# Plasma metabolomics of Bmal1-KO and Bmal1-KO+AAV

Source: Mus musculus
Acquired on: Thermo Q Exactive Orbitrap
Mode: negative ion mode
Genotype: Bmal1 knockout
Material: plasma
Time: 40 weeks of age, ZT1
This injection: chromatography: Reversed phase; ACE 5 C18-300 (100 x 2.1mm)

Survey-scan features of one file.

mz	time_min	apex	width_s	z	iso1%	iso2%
324.904	0.86	1.9e5	3	-	-	-
134.894	0.86	1.8e5	6	-	-	-
312.924	0.86	1.6e5	2	-	-	-
156.834	0.86	1.3e5	2	-	-	-
351.056	0.86	2.3e5	2	-	-	-
292.922	0.86	1.3e5	2	-	-	-
519.768	0.86	1.2e5	2	-	-	-
355.842	0.86	1.1e5	2	-	-	-
97.004	0.87	5.8e5	3	-	-	-
310.927	0.87	4.9e5	3	-	-	-
330.912	0.87	2.5e5	3	-	-	-
326.901	0.87	2.2e5	3	-	-	-
229.036	0.87	1.6e5	2	-	-	-
346.950	0.87	1.3e5	2	-	-	-
344.954	0.87	1.2e5	2	-	-	-
308.930	0.87	5.3e5	3	-	-	-
276.832	0.87	3.3e5	5	-	-	-
248.978	0.87	3.3e5	4	-	-	-
238.833	0.87	2.3e5	4	-	-	-
348.883	0.87	2.2e5	3	-	-	-
250.974	0.87	1.7e5	3	-	-	-
237.014	0.87	1.4e5	3	-	-	-
327.921	0.87	1.4e5	2	-	-	-
282.983	0.87	1.3e5	3	-	-	-
464.801	0.87	1.3e5	2	-	-	-
517.771	0.87	1.1e5	2	-	-	-
503.794	0.87	1.1e5	3	-	-	-
575.729	0.87	1.1e5	2	-	-	-
267.965	0.87	1.1e5	2	-	-	-
420.954	0.87	9.9e4	3	-	-	-
171.077	0.87	7.0e5	3	-	-	-
152.048	0.87	5.1e5	3	-	-	-
346.886	0.87	2.3e5	3	-	-	-
154.045	0.87	2.2e5	2	-	-	-
230.969	0.87	2.0e5	3	-	-	-
325.924	0.87	1.3e5	2	-	-	-
304.901	0.87	1.3e5	2	-	-	-
170.944	0.87	1.1e5	5	-	-	-
157.239	0.87	1.1e5	1	-	-	-
286.994	0.87	9.9e4	2	-	-	-
153.031	0.88	3.3e5	3	-	-	-
259.022	0.88	1.7e5	5	-	-	-
297.023	0.88	1.5e5	3	-	-	-
225.024	0.88	1.1e5	3	-	-	-
148.943	0.88	1.8e5	6	-	-	-
186.978	0.88	1.6e5	3	-	-	-
186.829	0.88	1.1e5	2	-	-	-
239.064	0.88	2.6e5	3	-	-	-
84.951	0.88	2.0e5	3	-	-	-
292.806	0.88	1.9e5	4	-	-	-
234.848	0.88	1.0e5	4	-	-	-
283.054	0.89	7.2e5	5	1	10	-
228.996	0.89	6.8e5	4	-	-	-
82.954	0.89	5.9e5	3	-	-	-
85.029	0.89	4.6e5	3	-	-	-
220.871	0.89	3.9e5	5	-	-	-
218.874	0.89	3.6e5	6	-	-	-
341.013	0.89	2.3e5	4	-	-	-
291.960	0.89	1.9e5	2	-	-	-
349.919	0.89	1.8e5	2	-	-	-
257.063	0.89	1.4e5	3	-	-	-
351.915	0.89	1.4e5	2	-	-	-
154.012	0.89	1.2e5	3	-	-	-
299.028	0.89	1.2e5	4	-	-	-
365.892	0.89	1.1e5	2	-	-	-
120.928	0.89	1.1e5	5	-	-	-
152.002	0.89	7.7e5	3	-	-	-
185.003	0.89	1.9e5	3	-	-	-
184.074	0.89	1.6e5	2	-	-	-
289.963	0.89	1.3e5	2	-	-	-
288.952	0.89	1.1e5	2	-	-	-
244.970	0.89	1.0e5	2	-	-	-
307.934	0.89	1.0e5	2	-	-	-
164.975	0.89	3.6e5	2	-	-	-
286.955	0.89	2.9e5	3	-	-	-
296.801	0.89	1.3e5	5	-	-	-
362.995	0.89	1.2e5	2	-	-	-
178.040	0.89	1.1e5	2	-	-	-
285.083	0.90	4.1e5	2	-	-	-
189.088	0.90	3.4e5	3	-	-	-
305.037	0.90	1.6e5	5	-	-	-
302.929	0.90	1.1e5	3	-	-	-
183.006	0.90	5.7e5	3	-	-	-
200.965	0.90	5.6e5	6	-	-	-
157.012	0.90	3.8e5	2	-	-	-
110.970	0.90	2.5e5	6	-	-	-
220.936	0.90	1.3e5	3	-	-	-
236.845	0.90	1.1e5	3	-	-	-
110.976	0.90	5.6e5	3	-	-	-
300.039	0.90	2.6e5	5	-	-	-
180.034	0.90	2.1e5	3	-	-	-
254.981	0.90	1.9e5	4	-	-	-
255.072	0.91	3.9e5	2	-	-	-
114.019	0.91	1.8e5	3	-	-	-
154.919	0.91	2.1e5	5	-	-	-
474.944	0.91	2.1e5	2	-	-	-
207.004	0.91	1.3e5	3	-	-	-
452.142	0.91	1.1e5	2	-	-	-
604.837	0.91	1.1e5	2	-	-	-
260.071	0.91	1.0e5	3	-	-	-
